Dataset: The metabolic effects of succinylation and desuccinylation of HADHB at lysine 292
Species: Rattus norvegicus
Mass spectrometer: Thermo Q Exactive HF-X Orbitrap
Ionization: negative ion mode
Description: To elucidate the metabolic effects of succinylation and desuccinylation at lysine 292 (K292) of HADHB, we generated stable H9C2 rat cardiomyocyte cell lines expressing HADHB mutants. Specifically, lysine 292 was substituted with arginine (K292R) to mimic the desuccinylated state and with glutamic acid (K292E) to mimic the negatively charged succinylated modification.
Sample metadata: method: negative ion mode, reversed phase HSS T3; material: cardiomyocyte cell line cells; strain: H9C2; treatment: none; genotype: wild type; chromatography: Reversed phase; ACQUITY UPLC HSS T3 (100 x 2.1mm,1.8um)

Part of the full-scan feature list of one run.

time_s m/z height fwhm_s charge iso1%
513 297.279 4.4e6 5 1 23
513 182.988 1.8e6 19 - -
513 299.025 1.5e6 29 1 24
513 311.294 9.4e5 7 - -
513 703.548 8.9e5 10 1 43
514 87.008 1.9e6 17 - -
514 183.004 1.0e6 15 - -
514 233.154 7.4e5 6 - -
514 299.241 6.1e5 5 - -
514 250.144 5.4e5 11 - -
515 133.051 5.1e6 7 - -
515 130.040 4.9e6 4 - -
515 118.040 3.1e6 7 - -
515 132.055 2.9e6 9 - -
515 120.056 2.9e6 4 - -
515 91.021 2.0e6 4 - -
515 129.055 1.1e6 17 - -
515 144.056 9.9e5 9 - -
515 105.045 9.8e5 8 - -
515 141.016 9.6e5 16 - -
515 146.071 6.8e5 4 - -
515 92.024 3.3e6 9 - -
515 91.029 1.8e6 8 - -
515 109.040 1.7e6 10 - -
515 107.024 1.3e6 9 - -
516 147.067 2.6e6 5 - -
516 338.252 7.7e5 4 - -
516 185.082 7.2e5 10 - -
517 283.234 3.8e6 6 - -
517 766.543 1.5e6 19 - -
517 465.310 9.0e5 13 - -
517 325.311 7.8e5 6 - -
517 760.530 6.8e5 8 - -
517 371.260 6.4e5 8 - -
517 423.383 5.8e5 5 - -
517 146.996 5.5e5 8 - -
518 172.062 6.6e6 4 - -
518 157.051 5.6e6 9 - -
518 213.089 4.0e6 7 - -
518 171.067 4.0e6 9 - -
518 186.077 3.9e6 9 - -
518 121.051 3.3e6 9 - -
518 446.377 3.2e6 5 1 37
518 225.089 3.1e6 5 - -
518 159.066 3.1e6 9 - -
518 198.078 2.5e6 9 - -
518 184.062 2.4e6 6 - -
518 163.062 2.3e6 9 - -
518 116.024 2.2e6 9 - -
518 158.046 2.2e6 5 - -
518 122.035 1.7e6 9 - -
518 108.019 1.6e6 6 - -
518 252.100 1.6e6 7 - -
518 212.094 1.6e6 10 - -
518 200.093 1.6e6 9 - -
518 93.008 1.4e6 8 - -
518 211.073 1.4e6 8 - -
518 239.105 1.3e6 6 - -
518 175.061 1.1e6 9 - -
518 173.046 1.1e6 8 - -
518 148.051 1.1e6 10 - -
518 169.051 1.1e6 8 - -
518 174.077 9.5e5 9 - -
518 188.056 7.4e5 9 - -
518 384.295 7.4e5 7 - -
518 189.078 6.9e5 8 - -
519 383.189 2.9e6 5 - -
519 343.285 2.4e6 8 - -
519 284.252 2.3e6 7 - -
519 301.016 1.6e6 15 1 24
519 357.266 1.3e6 9 - -
519 774.534 3.8e6 15 - -
519 297.242 1.8e6 15 - -
519 375.035 9.1e5 22 - -
519 599.065 9.1e5 5 - -
519 495.351 7.1e5 5 - -
520 377.283 1.7e6 3 - -
520 625.578 1.3e6 3 - -
520 795.150 8.2e5 6 - -
520 529.392 7.7e5 9 - -
520 119.975 6.8e5 9 - -
521 83.024 5.9e6 5 - -
521 134.894 3.3e6 9 - -
522 594.557 1.0e6 3 - -
522 136.891 9.2e5 23 - -
522 329.268 9.1e5 9 - -
522 345.257 5.9e5 4 - -
522 299.044 5.2e5 5 - -
522 356.263 4.9e6 12 - -
522 574.496 2.4e6 6 1 41
522 370.278 1.9e6 9 - -
522 182.988 1.8e6 6 - -
522 311.285 1.6e6 5 - -
522 689.118 7.1e5 13 1 58
522 659.039 6.2e5 18 - -
524 297.047 3.6e6 6 1 18
525 287.993 7.3e6 4 - -
525 112.936 6.5e6 6 - -
525 766.538 6.5e6 6 1 34
525 720.496 5.2e6 5 - -
525 795.510 5.2e6 3 - -
525 367.359 5.0e6 5 - -
525 132.866 4.8e6 9 - -
525 134.864 4.2e6 9 - -
525 726.544 4.1e6 5 1 49
525 744.552 4.0e6 6 - -
525 421.368 4.0e6 3 - -
525 797.528 4.0e6 3 - -
525 793.503 3.7e6 2 - -
525 469.293 3.6e6 3 - -
525 94.980 3.2e6 3 - -
525 474.361 3.1e6 4 - -
525 295.263 3.0e6 5 - -
525 736.527 2.9e6 6 - -
525 444.313 2.9e6 3 - -
525 865.497 2.9e6 4 - -
525 237.091 2.8e6 5 - -
525 418.298 2.8e6 5 - -
525 297.278 2.5e6 2 - -
525 379.318 2.5e6 2 - -
525 760.518 2.5e6 3 - -
525 817.502 2.3e6 3 - -
525 446.331 2.3e6 5 - -
525 740.523 1.9e6 7 - -
525 769.502 1.8e6 2 - -
525 136.862 1.8e6 9 - -
525 796.523 1.8e6 5 - -
525 265.147 1.2e6 5 - -
525 734.513 1.2e6 6 - -
525 157.013 9.1e5 5 - -
525 83.170 8.3e5 6 - -
525 299.005 6.6e6 2 - -
525 776.559 5.2e6 6 1 38
525 316.978 4.7e6 3 - -
525 450.299 4.3e6 8 1 24
525 700.528 4.0e6 6 - -
525 742.540 3.2e6 7 1 32
525 318.974 2.6e6 2 - -
525 765.531 2.0e6 6 - -
525 390.268 2.0e6 5 - -
525 506.324 2.0e6 8 - -
525 151.025 1.3e6 11 - -
525 647.319 1.1e6 3 - -
525 188.984 1.0e6 3 - -
525 438.296 9.4e5 4 - -
525 293.178 7.8e5 5 - -
526 524.300 7.3e6 5 1 31
526 478.294 7.1e6 6 - -
526 546.282 6.6e6 6 - -
526 459.227 6.1e6 3 - -
526 269.249 6.1e6 12 - -
526 580.360 5.5e6 6 1 34
526 325.185 5.2e6 5 1 17
526 457.225 5.0e6 3 - -
526 520.267 4.9e6 7 1 28
526 544.265 4.8e6 6 - -
526 339.199 3.8e6 5 1 30
526 230.979 3.6e6 5 - -
526 496.269 3.6e6 6 1 27
526 500.275 2.9e6 5 - -
526 303.232 2.8e6 12 1 21
526 311.168 2.4e6 5 - -
526 572.294 2.2e6 5 - -
526 389.289 2.0e6 19 - -
526 435.250 1.7e6 8 - -
526 508.341 1.6e6 5 - -
526 306.076 1.5e6 14 - -
526 390.964 1.3e6 4 - -
526 305.248 1.1e6 10 - -
526 207.933 1.1e6 4 - -
526 698.516 7.0e5 8 - -
527 582.375 6.7e6 5 - -
527 844.607 6.2e6 6 1 43
527 816.576 6.1e6 6 1 45
527 792.570 4.8e6 5 1 50
527 210.927 3.8e6 30 - -
527 846.626 3.4e6 5 - -
527 840.578 3.2e6 5 1 54
527 716.525 2.7e6 11 - -
527 868.610 2.6e6 5 - -
527 687.546 2.6e6 3 1 36
527 842.594 2.5e6 5 1 71
527 417.321 1.9e6 10 - -
527 804.580 1.7e6 5 - -
527 212.927 1.5e6 6 - -
527 243.061 1.5e6 16 - -
527 743.539 1.4e6 5 - -
527 380.319 8.6e5 7 - -
527 172.957 8.0e5 5 - -
527 84.620 6.6e5 5 - -
527 271.228 6.2e5 10 - -
528 164.071 5.2e6 22 - -
528 118.050 4.9e6 29 - -
528 135.030 3.7e6 22 - -
528 494.252 3.5e6 7 - -
528 179.055 3.4e6 40 - -
528 764.527 3.2e6 8 - -
528 239.077 2.8e6 33 - -
528 789.614 2.5e6 5 - -
528 508.268 2.0e6 6 - -
528 279.232 1.9e6 16 - -
528 452.276 1.4e6 8 - -
528 105.018 1.4e6 24 - -
528 788.535 1.4e6 5 - -
528 240.969 1.3e6 9 - -
528 554.347 1.2e6 7 - -
528 721.503 1.1e6 5 - -
528 253.092 1.1e6 15 - -
528 104.034 1.0e6 16 - -
528 409.236 7.9e5 7 - -
528 183.004 2.3e6 29 - -
528 737.536 1.5e6 13 - -
528 869.599 1.1e6 5 - -
528 461.369 1.0e6 8 - -
528 257.239 9.6e5 26 - -
528 192.880 7.2e5 5 - -
528 259.021 6.7e5 4 - -
528 301.217 6.3e5 10 - -
528 314.946 6.2e5 13 - -
529 346.055 1.3e6 23 - -
529 267.233 9.1e5 20 - -
529 218.921 5.7e5 7 - -
529 244.964 5.1e5 5 - -
530 196.875 6.9e5 4 - -
531 129.037 1.0e6 12 - -
531 270.252 1.0e6 14 - -
531 113.054 5.2e5 23 - -
531 170.833 1.3e6 7 - -
531 323.027 7.6e5 11 - -
531 258.987 5.8e5 29 - -
532 164.835 1.7e6 32 - -
532 168.835 9.2e5 5 - -
532 794.548 5.7e5 4 - -
533 253.217 1.9e6 25 - -
533 192.958 1.1e6 18 - -
533 137.986 9.1e5 10 - -
533 116.936 9.0e5 5 - -
533 115.058 8.8e5 14 - -
533 136.891 8.6e5 8 - -
533 199.962 7.4e5 8 - -
533 155.865 7.0e5 5 - -
533 141.935 6.9e5 8 - -
534 197.808 3.4e6 6 - -
534 92.927 2.8e6 22 - -
534 199.804 1.6e6 6 - -
534 179.909 1.3e6 5 - -
534 172.830 1.0e6 6 - -
534 255.822 9.0e5 6 - -
534 225.933 6.9e5 32 - -
534 177.912 3.9e6 6 - -
534 547.958 3.7e6 29 1 15
534 99.925 3.1e6 8 - -
534 134.893 2.8e6 6 - -
534 195.810 2.5e6 6 - -
534 294.480 2.1e6 18 - -
534 202.956 1.2e6 8 - -
534 119.946 1.0e6 13 - -
534 143.990 1.0e6 14 - -
534 153.868 1.0e6 5 - -
534 257.819 9.5e5 5 - -
534 219.854 7.1e5 8 - -
534 156.943 6.7e5 8 - -
534 177.844 6.0e5 4 - -
534 243.899 5.2e5 12 - -
535 146.965 6.2e6 13 - -
535 118.926 5.1e6 22 - -
535 115.920 9.6e5 8 - -
535 198.931 8.2e5 8 - -
535 181.946 6.6e5 18 - -
535 174.886 6.0e5 8 - -
535 100.925 5.5e5 5 - -
536 524.929 1.5e6 27 - -
536 216.853 1.4e6 5 - -
536 221.852 9.1e5 7 - -
536 161.913 7.5e5 6 - -
537 236.887 6.6e5 18 - -
537 181.009 6.3e6 40 - -
537 273.474 1.4e6 10 - -
537 154.974 6.6e5 42 - -
537 260.973 5.4e5 17 - -
537 165.074 5.4e5 20 - -
539 282.966 2.2e6 20 - -
539 165.018 6.3e5 21 - -
540 154.927 2.1e6 32 - -
540 186.882 1.9e6 34 - -
540 255.029 7.6e5 32 - -
540 184.885 3.1e6 31 - -
540 206.935 6.1e5 32 - -
540 366.923 5.4e5 14 - -
541 187.860 2.8e6 23 - -
541 529.942 5.7e5 9 - -
542 290.933 6.4e5 21 - -
542 159.878 6.0e5 24 - -
543 211.905 8.1e5 24 - -
543 235.949 1.1e6 22 - -
543 818.596 1.0e6 7 - -
543 506.917 5.1e5 19 - -
544 156.924 7.2e5 24 - -
544 103.919 5.1e5 26 - -
545 189.857 1.7e6 22 - -
545 138.998 1.6e6 42 - -
545 140.994 1.6e6 52 - -
545 308.957 1.3e6 42 - -
545 313.457 8.4e5 13 - -
545 384.870 5.6e5 26 - -
545 214.905 5.6e5 31 - -
546 261.961 1.6e6 22 - -
546 332.899 1.2e6 24 - -
546 310.834 8.2e5 25 - -
546 301.943 7.7e5 17 - -
546 213.017 6.1e5 41 - -
546 106.040 4.7e6 3 - -
546 292.913 1.2e6 32 - -
546 289.009 1.0e6 15 - -
546 91.028 7.0e5 3 - -
546 271.940 5.2e5 29 - -
547 308.887 9.8e5 38 - -
547 230.868 7.6e5 22 - -
547 121.039 5.7e5 29 - -
547 422.931 5.1e5 29 - -
548 196.894 3.0e6 29 1 14
548 116.937 1.0e6 11 - -
548 406.936 8.5e5 24 - -
548 390.964 7.5e5 35 - -
548 222.842 7.0e5 21 - -
549 160.141 1.3e6 61 - -
549 188.862 7.7e5 28 - -
550 186.864 2.4e6 40 - -
550 218.959 5.8e5 29 - -
551 364.926 9.1e5 31 - -
552 102.027 1.0e6 41 - -
552 284.842 8.2e5 28 - -
553 270.931 1.8e6 41 - -
553 214.879 8.7e5 18 - -
555 82.029 7.6e5 4 - -
558 96.976 1.1e6 27 - -
558 297.443 1.3e6 42 - -
561 392.416 5.8e5 22 - -
562 85.028 1.0e6 41 - -
564 97.040 1.2e6 14 - -
564 125.035 7.2e5 19 - -
564 107.024 5.2e5 20 - -
566 127.050 5.4e5 20 - -
569 283.454 5.5e5 11 - -
570 136.051 5.4e5 11 - -
571 92.024 6.5e5 15 - -
571 109.040 2.5e6 20 - -
571 113.034 9.1e5 4 - -
571 85.003 8.1e5 5 - -
571 91.029 5.7e5 11 - -
572 89.995 5.4e5 14 - -
574 96.975 8.4e5 20 - -
574 252.490 7.9e5 52 - -
577 96.977 6.0e5 5 - -
580 88.039 6.3e6 11 - -
583 97.040 1.0e6 4 - -
583 89.995 9.0e5 4 - -
587 88.003 7.7e5 5 - -
